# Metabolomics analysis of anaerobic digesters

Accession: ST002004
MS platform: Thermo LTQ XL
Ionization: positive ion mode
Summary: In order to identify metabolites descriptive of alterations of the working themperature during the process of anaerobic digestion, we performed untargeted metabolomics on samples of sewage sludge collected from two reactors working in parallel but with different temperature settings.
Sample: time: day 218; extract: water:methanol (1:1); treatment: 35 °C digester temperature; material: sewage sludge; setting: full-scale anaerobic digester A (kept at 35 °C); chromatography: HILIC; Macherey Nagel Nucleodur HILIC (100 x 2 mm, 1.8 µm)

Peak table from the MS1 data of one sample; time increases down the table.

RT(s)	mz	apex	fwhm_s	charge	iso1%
511	97.076	9.9e3	14	-	-
511	500.281	9.4e3	10	-	-
511	281.149	8.2e3	7	-	-
512	165.109	2.7e5	14	1	7
512	120.080	2.5e4	10	-	-
512	188.070	1.5e4	13	-	-
512	164.140	1.3e4	11	-	-
512	243.287	9.4e3	8	-	-
513	64.015	2.8e5	5	-	-
513	511.326	3.5e4	11	2	37
513	164.079	1.5e4	39	-	-
513	701.496	1.2e4	9	-	-
513	105.042	1.1e4	21	-	-
513	164.123	9.6e3	16	-	-
514	74.096	1.9e5	75	-	-
514	475.800	1.1e4	16	-	-
514	130.159	2.8e5	11	-	-
514	533.339	2.2e4	20	-	-
514	314.280	1.1e4	6	-	-
515	81.987	1.5e4	7	-	-
516	475.298	1.6e4	20	-	-
516	519.324	1.2e4	24	-	-
516	253.118	8.6e3	34	-	-
517	268.103	3.0e4	28	-	-
517	330.042	2.7e4	15	-	-
517	123.089	1.5e4	11	-	-
517	521.791	1.3e4	18	-	-
517	497.812	9.7e3	13	-	-
519	269.100	1.3e4	6	-	-
519	229.154	1.2e4	39	-	-
519	324.061	1.0e4	5	-	-
519	107.055	8.6e3	16	-	-
520	200.023	3.5e5	22	-	-
520	302.207	3.1e4	23	-	-
520	288.117	2.2e4	36	-	-
520	104.992	1.5e4	21	-	-
520	533.841	1.5e4	14	-	-
520	543.804	1.3e4	15	-	-
522	126.021	5.7e4	15	-	-
522	286.106	3.3e4	13	-	-
522	316.223	2.9e4	10	-	-
522	325.072	2.6e4	23	-	-
522	143.048	1.7e4	16	-	-
522	286.129	1.7e4	28	-	-
522	497.311	1.6e4	20	-	-
522	96.921	1.0e4	13	-	-
522	81.044	9.0e3	14	-	-
523	555.352	1.9e4	18	-	-
523	81.987	1.9e4	9	-	-
524	318.202	1.3e4	24	-	-
524	158.153	1.1e4	31	-	-
524	164.119	1.1e4	12	-	-
525	130.097	1.7e4	8	-	-
525	309.098	1.7e4	26	-	-
525	303.031	9.4e3	28	-	-
526	499.384	1.6e4	5	-	-
527	187.036	1.1e4	16	-	-
527	587.831	1.0e4	10	-	-
528	86.096	2.3e5	18	1	5
528	153.032	2.1e4	18	-	-
528	117.113	2.1e4	13	-	-
528	130.098	2.0e4	5	-	-
528	196.917	1.1e4	12	-	-
528	228.081	1.1e4	11	-	-
528	346.163	9.7e3	15	-	-
528	387.260	9.1e3	5	-	-
529	140.001	1.1e5	39	-	-
529	268.098	3.2e4	7	-	-
529	81.987	2.0e4	9	-	-
529	289.113	1.9e4	10	-	-
529	146.094	1.7e4	21	-	-
530	325.072	3.1e4	10	-	-
530	577.366	2.0e4	12	-	-
530	150.094	1.1e4	24	-	-
530	195.043	8.1e3	29	-	-
531	217.154	7.0e4	10	-	-
531	286.099	1.4e4	13	-	-
531	183.047	1.2e4	21	-	-
531	286.107	3.7e4	18	-	-
531	286.122	3.5e4	6	-	-
532	268.097	3.8e4	10	-	-
532	577.867	1.2e4	16	-	-
532	565.818	1.1e4	17	-	-
532	123.090	9.7e3	10	-	-
532	151.096	9.4e3	11	-	-
533	60.044	3.2e5	27	1	2
533	398.002	1.0e4	22	-	-
534	373.244	1.1e4	12	-	-
535	60.055	2.8e4	9	-	-
535	599.379	2.0e4	4	2	53
535	541.337	1.5e4	14	-	-
535	571.219	1.0e4	46	-	-
535	631.857	8.4e3	5	-	-
536	237.123	1.4e4	14	-	-
536	199.001	1.1e4	47	-	-
536	124.095	9.8e3	4	-	-
537	178.125	3.6e4	22	-	-
537	309.098	2.0e4	12	-	-
537	324.061	9.6e3	12	-	-
537	98.975	9.3e3	22	-	-
